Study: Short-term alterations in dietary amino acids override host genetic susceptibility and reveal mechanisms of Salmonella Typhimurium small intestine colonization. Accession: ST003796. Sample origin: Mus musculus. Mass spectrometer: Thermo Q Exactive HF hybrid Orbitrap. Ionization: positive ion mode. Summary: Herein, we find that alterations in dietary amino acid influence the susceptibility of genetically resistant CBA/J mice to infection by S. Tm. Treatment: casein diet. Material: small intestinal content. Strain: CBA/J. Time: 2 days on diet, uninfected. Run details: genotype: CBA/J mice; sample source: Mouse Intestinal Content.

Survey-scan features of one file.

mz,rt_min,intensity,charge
447.187,4.89,5.6e5,-
173.130,4.89,1.4e6,-
127.125,4.89,1.2e6,-
131.049,4.89,1.1e6,-
92.037,4.89,5.7e5,-
74.096,4.90,3.4e6,-
175.140,4.90,2.3e6,1
167.083,4.90,4.6e5,-
166.083,4.90,7.7e5,-
469.169,4.90,6.7e5,-
429.271,4.90,5.6e5,-
897.426,4.90,3.4e5,1
451.252,4.90,3.2e5,-
573.313,4.90,3.1e5,-
546.235,4.90,2.2e6,1
373.244,4.90,6.1e5,1
86.097,4.92,2.7e6,-
210.050,4.92,6.5e5,1
162.076,4.93,4.7e5,-
74.096,4.95,3.2e6,-
128.131,4.95,2.6e6,-
147.121,4.96,3.2e5,-
164.128,4.97,7.0e5,1
320.164,4.97,3.6e5,1
74.096,4.97,3.1e6,-
133.099,4.98,5.1e5,-
679.383,4.98,3.1e5,1
131.718,4.98,3.3e5,-
513.238,4.99,2.0e6,1
535.220,4.99,1.1e6,1
164.128,4.99,7.1e5,-
123.055,5.00,4.6e5,1
359.229,5.00,1.6e6,-
141.066,5.00,1.5e6,-
381.211,5.00,7.3e5,-
74.096,5.00,2.7e6,-
285.121,5.00,1.5e6,1
131.718,5.00,3.6e5,-
685.370,5.01,5.0e5,-
132.487,5.01,3.4e5,-
385.244,5.01,3.3e5,-
302.150,5.01,2.5e6,1
281.149,5.01,1.1e6,1
296.149,5.01,6.0e5,1
576.258,5.01,4.5e5,-
112.050,5.02,1.4e6,-
271.109,5.02,7.3e5,1
92.037,5.02,6.0e5,1
794.483,5.02,4.7e5,1
663.388,5.02,1.0e6,1
118.086,5.02,8.2e5,-
324.132,5.03,3.9e5,1
549.320,5.03,1.7e6,-
241.079,5.04,3.1e5,-
74.096,5.04,3.1e6,-
112.050,5.04,2.7e6,-
550.324,5.04,4.7e5,1
532.294,5.04,3.9e5,-
257.074,5.05,4.3e5,1
118.086,5.05,1.8e6,-
112.050,5.06,3.0e6,1
336.192,5.06,3.7e5,1
244.093,5.06,3.0e6,-
266.075,5.06,1.6e6,1
600.291,5.06,1.4e6,-
176.066,5.06,4.3e5,-
366.202,5.06,3.1e5,1
487.178,5.07,9.7e5,-
104.107,5.07,3.8e5,-
133.105,5.07,3.5e6,-
118.086,5.07,2.2e6,1
654.835,5.09,3.3e5,2
229.155,5.11,3.1e6,-
195.113,5.12,8.2e5,1
255.159,5.12,1.6e6,1
133.105,5.12,8.1e5,-
166.086,5.13,1.4e6,-
725.334,5.13,4.0e5,1
494.812,5.16,4.2e5,-
531.310,5.17,1.5e6,1
616.222,5.17,9.8e5,-
513.299,5.17,5.8e5,1
313.122,5.18,1.9e6,-
118.086,5.18,8.1e5,-
603.314,5.19,4.8e5,1
320.164,5.19,5.6e5,1
288.192,5.21,5.0e5,1
86.097,5.21,2.6e6,-
116.071,5.21,4.8e5,-
102.128,5.24,4.3e5,-
345.213,5.25,1.7e6,1
731.351,5.25,5.0e5,1
367.195,5.25,1.1e6,1
276.134,5.25,4.8e5,1
360.192,5.25,3.5e5,1
87.100,5.26,1.3e6,-
183.080,5.26,3.6e5,-
426.180,5.26,5.0e5,1
609.251,5.27,7.0e5,1
150.113,5.27,7.8e5,-
